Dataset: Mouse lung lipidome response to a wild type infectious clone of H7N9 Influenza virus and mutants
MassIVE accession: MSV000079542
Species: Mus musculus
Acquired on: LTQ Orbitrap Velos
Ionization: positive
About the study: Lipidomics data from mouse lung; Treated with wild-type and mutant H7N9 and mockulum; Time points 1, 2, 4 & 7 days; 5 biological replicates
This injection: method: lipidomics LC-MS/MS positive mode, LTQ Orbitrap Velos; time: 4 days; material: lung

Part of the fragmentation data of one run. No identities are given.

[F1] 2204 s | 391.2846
373.2739;5 279.1215;100 260.9650;26 166.9924;22 148.9750;93 113.0885;32

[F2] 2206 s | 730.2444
713.5542;5 712.5648;11 685.4414;7 670.4989;7 667.1472;40 589.5598;27 519.0763;12 445.0934;100 429.0849;79 371.1185;78 355.0681;47 341.0320;8 297.1367;14 281.0742;16 267.0829;7 222.9482;10 206.9769;8 184.0531;9

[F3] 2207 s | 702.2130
685.4530;38 684.5142;100 674.5484;14 667.1432;35 657.5303;10 644.4670;53 642.0516;16 639.4379;18 626.5239;51 604.4935;11 519.2387;16 517.3992;11 462.8070;17 445.2131;37 429.1506;13 367.2083;8 364.1974;32 354.9898;8

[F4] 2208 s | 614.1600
597.3456;100 596.6902;57 595.5245;14 569.2629;17 373.0861;38 372.0651;11 371.1406;10 359.1286;36 358.1176;20 357.0808;45 356.0201;14 355.1852;14 301.1271;10 299.0247;32 297.0333;23 283.0868;20 282.1023;15 281.1011;19

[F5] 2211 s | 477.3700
460.3501;9 459.3232;40 445.5244;4 442.2330;2 434.9324;2 432.3658;100 431.3629;14 421.3640;4 419.2145;5 418.0424;3 417.2246;4 403.2304;3 377.3871;3 337.2257;2 315.1340;3 303.3248;2 269.1481;3 165.0800;5

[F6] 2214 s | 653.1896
637.0950;37 636.3560;19 635.3677;78 608.6396;14 597.2607;61 595.4082;20 593.4679;16 592.4372;12 590.5850;27 565.2413;10 468.4291;16 467.4034;10 447.2437;100 391.1220;27 369.2196;12 341.3235;18 195.0204;12 185.2140;15

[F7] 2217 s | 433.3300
415.4072;24 388.3399;9 377.0070;10 322.8557;80 320.8763;100 318.8737;10 307.2043;39 293.1105;66 289.0277;61 275.1288;58 269.0012;8 210.9000;11 166.9878;8 148.9847;8 141.0313;45 127.1608;40 99.0327;12 85.1059;33

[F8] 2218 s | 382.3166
365.2056;12 364.2860;28 346.3210;4 337.3286;31 325.0511;3 323.3607;2 322.2376;5 319.2220;2 277.1455;2 175.0137;62 151.0744;2 103.0793;100

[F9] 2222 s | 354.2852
337.2404;30 309.2162;3 266.9968;7 175.1019;78 103.0531;100

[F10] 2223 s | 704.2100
687.3491;13 686.6445;49 685.8157;18 669.3463;9 659.7009;8 658.5162;9 646.4720;9 644.0831;8 641.4630;13 591.4182;7 563.7029;15 537.4249;7 420.3308;7 367.4042;8 357.0808;7 270.1814;8 185.1653;16 184.0831;100

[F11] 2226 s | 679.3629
662.5573;47 661.6582;100 660.7568;24 634.5427;23 621.3640;37 619.6050;23 616.4980;11 605.5590;15 597.3544;29 591.5728;11 563.4943;11 507.4482;11 494.2743;22 439.2378;11 409.2037;14 403.1225;12 402.2686;13 340.3110;11

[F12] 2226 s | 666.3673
621.3102;100 565.2477;6 509.1845;55 453.1227;21 433.1538;37 397.0592;4 377.0934;4 335.1776;8 311.2950;3 297.1250;3 295.1086;3 279.1148;23 271.2057;9 244.9967;5 223.0518;24 215.1431;9 213.1633;3 147.1165;5

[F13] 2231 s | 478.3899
461.4890;10 435.2397;3 434.3514;100 433.4326;14 423.3022;3 421.1365;3 419.4062;3

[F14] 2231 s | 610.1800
489.0542;3 418.9953;4 415.0370;10 400.9854;7 355.0702;100 344.9773;3 299.0622;14 285.0099;14 281.0515;10 266.9997;2 239.0952;10 221.0844;22 167.0556;2 149.0450;11

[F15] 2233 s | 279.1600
262.1985;5 261.1688;29 251.1894;4 243.2280;6 234.0430;2 233.2415;2 223.2300;2 219.2101;3 207.1945;2 204.9818;100 195.2067;2 177.0475;2 167.0578;8 165.1834;4 148.9546;19

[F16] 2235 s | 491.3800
482.8195;6 474.3614;15 473.3843;100 456.4055;7 455.5188;17 446.4612;14 445.5255;11 435.3729;20 433.6653;8 431.3207;32 428.3796;9 417.3215;12 404.0789;8 403.0196;42 392.2594;7 361.1801;15 165.1232;6 137.1364;8

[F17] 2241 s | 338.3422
320.2475;100 310.2851;10 302.2394;17 296.1976;11 293.1099;85 292.1571;12 280.1961;24 279.2228;16 278.0905;13 268.3227;8 247.2977;10 224.1335;8 221.2460;17 207.0846;8 139.1758;11 135.1111;18 114.1241;8 109.1129;10

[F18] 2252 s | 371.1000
355.0700;5 329.0069;2 310.9970;5 285.0099;21 268.9500;8 266.9994;4 195.0361;100 192.8974;2 184.8561;2 159.0150;3 118.9838;3 116.9682;38

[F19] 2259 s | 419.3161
401.2366;6 307.2436;4 293.1496;23 289.1853;10 279.1479;2 275.6932;4 275.0425;100 261.1023;11 148.9808;21 141.1044;5 127.0430;56 113.0404;5 99.0901;3 85.1169;16 71.0874;6

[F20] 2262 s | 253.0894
235.9803;10 235.1252;94 217.1213;27 210.9895;100 210.1723;10 207.1841;21 197.2420;10 195.0074;95 193.0040;21 179.1543;5 168.9625;13 161.0344;2 153.1967;4 151.0770;4 141.1151;6 139.0755;6 137.0988;4 121.0826;2

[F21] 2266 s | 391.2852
373.3202;8 279.0735;100 261.0508;26 166.9574;20 148.9455;94 113.0591;29

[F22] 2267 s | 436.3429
331.7264;5 251.0490;9 249.9526;5 236.7329;6 167.0010;7 149.0234;42 132.9877;5 113.0606;6 107.0344;4 100.1124;100 99.0439;6 98.9844;50 93.9815;6

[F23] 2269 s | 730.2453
712.6295;42 711.5905;13 670.4617;23 667.1189;71 653.2244;16 589.6370;24 519.2227;12 445.1655;100 429.0799;86 392.2948;13 371.0887;61 364.2725;11 354.9819;39 340.9904;13 297.0732;11 281.0200;11 223.0484;15 183.9758;42

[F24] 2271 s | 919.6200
901.7100;100 875.6770;30 861.6704;33 860.4467;34 834.5320;34 833.4512;51 832.6383;44 831.9698;28 799.5702;28 789.5609;28 773.4838;29 757.7334;76 754.9272;28 675.5941;33 647.3759;32 635.3730;75 634.2249;35 592.4798;34

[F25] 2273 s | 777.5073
777.5091;9 465.2396;4 385.2742;45 367.2653;4 313.2744;100 311.2370;33 293.2271;27 283.2440;4 269.2262;11 227.1803;6 213.1637;4 185.1302;3 185.0775;13 184.0735;92 159.1165;4 155.0108;5 121.1002;3 95.0857;5

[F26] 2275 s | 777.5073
760.5327;4 759.5325;100 741.7039;3 719.7269;3 657.1462;3 636.6729;3 623.6227;7 592.6289;20 591.4470;4 449.3221;7 392.3411;3 385.2617;69 314.1541;5 313.2717;37 311.2845;18 293.2022;17 185.0660;3 184.0303;8

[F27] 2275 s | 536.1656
415.0374;47 359.0291;16 355.0714;2 344.9768;22 341.0184;10 326.9661;6 299.0623;100 281.0517;81 239.0952;6 225.0430;4 223.0639;10 221.0846;13 167.0556;12 149.0451;56 147.0660;5

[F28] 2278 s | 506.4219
490.1462;5 489.3028;14 488.3228;30 462.7738;4 461.2535;100 448.2968;5 447.3375;8 446.3749;5 443.3169;11 425.2362;4 419.2608;4 415.1440;3 409.3187;5 408.2043;3 376.3231;3 289.0646;4 282.0787;3 155.1369;8

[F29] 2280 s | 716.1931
699.6022;5 698.6028;8 697.9789;4 653.8080;2 653.1066;100 652.1155;3 637.0551;8 579.0897;4 575.6932;3 531.4684;2 505.0221;24 489.0483;4 431.1945;2 415.0709;4 371.0644;2 357.0677;2 355.0756;3

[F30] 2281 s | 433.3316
415.2824;5 322.9519;6 320.9052;12 307.1287;44 293.1264;65 289.0430;88 275.0412;100 167.0201;5 148.9445;9 141.0592;89 127.0328;88 99.0809;20 85.0978;45

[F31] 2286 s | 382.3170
365.2476;13 364.2991;23 347.3293;6 346.1526;2 337.0123;22 322.2002;3 320.2751;2 319.2033;2 270.2214;2 251.0654;2 248.0945;2 175.0943;58 103.0126;100 95.0876;2

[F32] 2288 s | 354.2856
337.1790;38 336.1872;9 309.2738;4 267.0576;4 175.0336;71 103.0723;100

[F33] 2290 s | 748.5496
731.4078;6 730.6284;23 703.7684;2 685.6022;2 650.6141;5 607.6687;3 605.7067;15 563.5756;8 496.3762;5 465.3247;5 385.3105;3 364.3084;10 184.0061;100

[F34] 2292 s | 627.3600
610.5245;6 609.4302;14 591.4938;3 569.2290;7 567.5085;2 564.5625;5 563.6011;3 551.3680;2 497.3178;2 463.4817;2 442.3815;2 381.3086;2 343.1335;4 341.9344;7 341.2577;100 269.2691;8 253.1178;3 195.0228;14

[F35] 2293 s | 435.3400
322.9217;3 285.0089;2 284.9395;3 212.9473;7 210.9500;17 208.9522;5 197.7688;3 193.1071;2 151.1487;2 150.0269;9 149.0233;10 137.1335;4 116.8924;2 109.1018;6 98.9843;100

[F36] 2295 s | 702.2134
685.5212;61 684.5809;100 683.8513;31 657.3212;13 645.8408;13 644.6437;27 643.8725;22 642.5414;25 639.5173;18 615.2627;20 613.7074;13 561.3907;13 503.2439;14 445.2862;14 364.2277;42 339.3632;25 184.9923;13 184.0646;62

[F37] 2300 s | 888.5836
871.7799;22 870.6382;57 852.5044;13 845.7490;11 830.6172;10 815.5042;22 814.5530;23 801.5770;91 800.4580;73 770.5751;29 703.6182;100 699.7462;11 685.7264;11 624.5837;16 604.2975;15 485.3717;11 456.4173;72 455.3553;84

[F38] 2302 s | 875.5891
857.6671;42 831.4360;14 830.5695;7 817.6506;15 812.5441;10 790.5828;46 789.6394;41 788.6323;23 787.6447;9 770.5936;13 745.7961;7 690.6766;100 689.6235;13 602.5802;9 576.7069;17 552.4489;10 524.3819;14 521.4123;7

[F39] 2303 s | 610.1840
418.9954;13 415.0368;7 400.9857;29 355.0705;69 344.9769;17 339.0420;3 326.9656;5 299.0624;43 285.0101;100 283.2664;3 281.0517;33 268.9788;4 266.9993;15 239.0954;24 225.0432;5 221.0846;54 167.0555;9 149.0451;45

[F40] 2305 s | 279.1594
262.1453;4 261.1586;24 251.1384;6 243.2003;9 237.0565;2 233.1482;3 219.1445;2 204.9737;100 167.0445;9 149.0029;27 137.0807;2 123.1544;2

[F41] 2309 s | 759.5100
742.3234;13 741.5861;32 699.7075;11 623.5353;34 505.1929;12 504.1797;47 503.2365;70 449.2899;100 430.1582;24 429.1588;19 393.3041;16 367.3747;17 349.3558;19 313.2680;30 293.2428;26 282.0374;22 281.0504;55 184.0264;80

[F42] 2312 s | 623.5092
623.5180;77 606.5323;29 605.4122;51 577.9431;18 567.2523;34 565.4492;16 549.4736;12 535.2015;12 367.2982;33 339.3041;45 337.2169;72 313.1989;100 293.2926;14 239.2420;20 213.1986;13 197.0304;15 181.1091;13 145.0377;13

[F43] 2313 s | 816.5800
799.5813;39 798.4628;8 771.5957;4 753.5338;5 735.4934;5 645.6222;5 631.6071;100 630.6712;7 629.5420;5 599.5300;23 505.2292;27 487.2398;4 463.2154;2 438.3086;5 433.2351;13 361.3134;15 313.3096;6 183.9757;9

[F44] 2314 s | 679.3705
668.1660;16 662.5486;86 661.6127;100 660.6942;43 643.6674;34 634.7580;28 633.8875;27 621.3289;65 619.3063;25 616.4958;33 597.5211;17 589.3734;16 559.3353;18 507.5269;18 466.2911;16 341.3064;31 327.2822;18 184.0799;18

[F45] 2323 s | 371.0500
355.1308;26 354.2706;4 353.1741;21 352.3582;3 329.9195;4 328.9939;100 326.1545;4 325.3143;3 310.9419;9 295.0263;11 286.9624;3 268.9825;3 259.1101;39 241.1709;9 237.1004;4 194.9587;23 146.9592;12 128.9658;13

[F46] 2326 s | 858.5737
771.4889;63 770.4762;3 757.0058;3 739.4642;4 710.3606;3 673.5156;35 670.8032;3 651.5372;17 622.6987;3 487.2216;11 483.0764;3 427.2102;3 402.0003;3 306.9805;3 207.9980;100 184.0734;16 120.9663;21 110.0216;5

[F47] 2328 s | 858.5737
840.6394;10 837.6573;2 799.5948;3 773.5840;3 771.5022;74 770.8363;2 760.3958;5 673.5007;100 672.6410;6 671.6050;4 651.6736;11 402.3047;5 207.9677;6

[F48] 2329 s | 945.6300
927.5775;28 918.3740;15 900.6797;21 899.9554;17 871.2797;16 853.5431;19 843.6147;19 791.5553;21 770.5432;100 760.6356;15 733.5137;16 658.4025;20 633.2245;16 592.3997;58 552.4125;55 524.2413;16 440.2211;21 362.2261;20

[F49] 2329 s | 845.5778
709.3667;4 681.7162;4 507.2382;5 506.2326;5 445.2540;4 432.1345;4 346.1740;8 318.9303;4 281.1332;5 260.1645;6 219.1741;100 217.1589;12 195.0026;9 184.0733;53 180.8583;4 179.1057;5 157.9800;4 120.9660;11

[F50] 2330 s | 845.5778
827.6379;13 782.5376;7 688.4042;10 660.6533;28 659.6677;3 632.3266;52 631.6627;4 576.3671;9 564.3484;100 509.2339;4 507.2781;10 506.3099;9 505.4697;4 459.2619;3 346.1896;19 219.1314;27 217.1315;9 203.1636;3

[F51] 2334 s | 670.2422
629.6157;6 587.9127;6 575.6082;6 429.0939;9 359.0295;18 355.0701;100 299.0636;14 285.0099;19 283.2630;8 281.0504;17 253.0927;6 250.2469;6 237.0792;21 223.0641;13 221.0841;12 142.1397;6 110.8413;6 92.9588;6

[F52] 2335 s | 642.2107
429.0889;5 371.1003;6 359.0282;17 355.0699;100 341.0181;13 311.0982;3 299.0620;20 285.0095;30 281.0516;15 266.9975;3 237.0791;45 225.0431;4 223.0634;17 221.0848;4 149.0452;6

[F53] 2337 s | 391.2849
373.2393;7 279.1140;92 278.2798;2 261.0752;20 166.9353;19 148.9383;100 113.0817;33

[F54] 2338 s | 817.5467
657.5364;5 633.5806;14 601.5158;5 506.2384;6 482.2284;5 481.2299;8 479.2129;8 463.2168;10 461.2004;10 339.2898;79 337.2739;74 222.0143;13 219.1749;6 195.0018;6 185.0781;6 184.0733;100 176.9910;5 95.0858;6

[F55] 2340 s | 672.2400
654.5917;3 609.1765;20 595.1639;100 594.2692;18 579.1516;9 447.1345;36 446.1169;12 445.1031;9 373.0933;52 372.0807;19 371.0971;32 357.0540;59 356.0953;25 355.0743;34 225.0258;3 224.1011;4 223.0730;14 207.0139;5

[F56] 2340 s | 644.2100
361.0272;17 360.0317;10 357.0680;100 356.0709;47 355.0700;68 341.0140;10 301.0581;21 299.0614;19 287.0072;16 286.0097;12 285.0100;31 283.0520;11 281.0514;16 239.0752;20 238.0782;15 237.0792;43 223.0643;15 149.0445;13

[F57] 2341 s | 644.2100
609.1730;19 595.0146;100 579.0858;6 447.0636;18 446.0719;5 445.1551;5 373.0307;29 372.0533;13 371.0481;14 357.0189;22 356.0273;7 355.0737;12 225.0634;4 223.9938;3 223.0649;7

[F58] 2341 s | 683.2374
665.3387;70 647.0773;8 638.4399;100 637.5587;16 629.1241;7 625.6193;10 624.4708;18 623.3311;16 619.5807;14 585.3763;13 553.5585;15 550.7039;10 539.5725;8 530.4736;8 383.1458;14 337.2710;12 283.2058;10 194.9317;7

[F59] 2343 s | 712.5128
695.5786;44 694.6847;100 684.6844;51 676.8065;28 668.5247;28 667.5243;39 654.6534;30 652.6047;25 649.5944;42 631.7575;38 627.7770;31 615.6857;25 614.5735;30 576.5625;80 569.4919;25 467.7238;25 361.3972;39 155.0133;40

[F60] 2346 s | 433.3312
322.9410;2 320.9521;4 307.1069;19 293.1378;20 289.0244;100 275.0262;89 148.9463;8 141.0571;68 127.0685;60 99.0609;12 85.1119;28

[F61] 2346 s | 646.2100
611.1666;16 597.1495;100 596.1723;11 581.0664;5 449.0942;14 448.0664;6 447.2225;10 375.1010;15 374.1666;13 373.0753;23 372.0693;6 371.1461;4 359.0306;12 358.0831;10 357.0549;16 356.0517;6 355.0487;4 224.9755;6

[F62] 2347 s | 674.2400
657.4199;6 611.2625;27 597.1207;100 596.3702;17 581.1570;8 449.1116;18 448.2958;14 447.2268;19 375.0375;20 374.0568;18 373.0703;36 372.1042;11 371.1923;12 359.0819;26 358.0833;19 357.0486;37 356.0453;17 355.1371;11

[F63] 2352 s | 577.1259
560.4908;33 559.5267;87 558.4219;28 533.5587;11 532.4497;13 521.3457;9 519.2778;20 517.2481;35 503.5156;10 489.1520;67 487.2193;10 415.0426;69 355.0535;100 345.1856;8 341.1631;8 281.1139;61 265.2657;16 221.0864;95

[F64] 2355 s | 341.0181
326.0481;54 324.9822;100 323.2739;58 322.3202;8 305.2077;18 299.2357;39 297.0950;7 296.1377;11 295.2578;11 285.2717;19 283.2247;8 281.1594;45 267.2052;16 263.1805;12 253.1321;7 221.0198;8 193.0764;7 123.1025;9

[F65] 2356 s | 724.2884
707.5624;19 706.4817;98 680.5098;14 679.4454;20 665.5836;48 664.5349;16 663.6754;15 661.6919;28 600.5900;23 599.7433;17 552.5968;13 541.5007;15 539.5753;27 365.3651;29 364.3245;100 361.3988;33 360.3508;17 355.1101;16

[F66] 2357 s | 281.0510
264.2524;7 263.1950;100 253.2090;5 246.2196;5 245.2287;19 239.2656;6 235.2011;9 225.2178;6 221.1392;20 217.1340;5 207.2114;10 206.0738;4 182.0932;6 165.1476;9 155.1892;5 151.1107;5 137.1392;4 123.1608;7

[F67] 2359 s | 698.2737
681.5046;24 680.7621;56 680.1598;26 653.5941;36 652.9145;33 639.4908;75 635.6335;39 600.6520;75 599.2571;19 574.6024;51 557.6337;20 513.5798;18 489.2463;27 369.1784;26 364.2935;100 347.0888;34 295.1418;42 221.1532;19

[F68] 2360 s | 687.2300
669.4642;49 668.5905;29 629.5610;25 627.2650;28 611.5886;11 589.5133;37 550.6232;11 499.3046;13 455.4189;10 432.2281;100 431.1658;79 430.1758;71 429.1432;22 372.1734;18 357.1020;16 356.0844;10 355.1025;23 237.0785;11

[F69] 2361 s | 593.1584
584.9966;4 583.7845;4 577.1877;9 576.4100;7 575.2449;33 557.5522;6 547.3979;6 535.4587;5 533.4261;10 530.2526;4 519.3983;7 495.5835;4 463.4907;4 399.3259;8 371.1190;16 355.0748;100 280.9483;5 195.0525;5

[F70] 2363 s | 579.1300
563.0671;97 561.4202;88 560.5895;32 521.4266;34 519.4035;29 490.9485;43 449.2284;24 447.2356;22 417.0265;28 414.9326;19 356.9985;100 356.0500;25 355.0388;79 291.2138;24 281.0647;54 223.0214;43 222.0633;19 221.0090;70

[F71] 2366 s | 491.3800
474.6711;3 473.4635;30 455.3919;3 447.3383;2 446.3799;100 444.8607;4 433.2908;4 431.3547;4 404.0055;3 403.0790;16 402.0495;2 401.0800;3 392.7827;2 391.4520;2

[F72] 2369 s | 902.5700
885.8163;24 884.6599;60 872.2854;11 844.6833;12 842.5173;35 817.5203;53 816.5918;44 815.4448;100 813.9147;13 804.3127;11 781.6219;11 740.5502;34 739.5386;17 717.6465;19 603.5287;21 470.3950;12 469.2748;13 287.0995;14

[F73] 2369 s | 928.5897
672.2598;2 305.0009;4 287.9937;17 286.9904;100 268.9790;2

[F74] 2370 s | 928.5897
883.5930;5 664.5319;6 623.5189;100 287.8726;5 286.9304;30
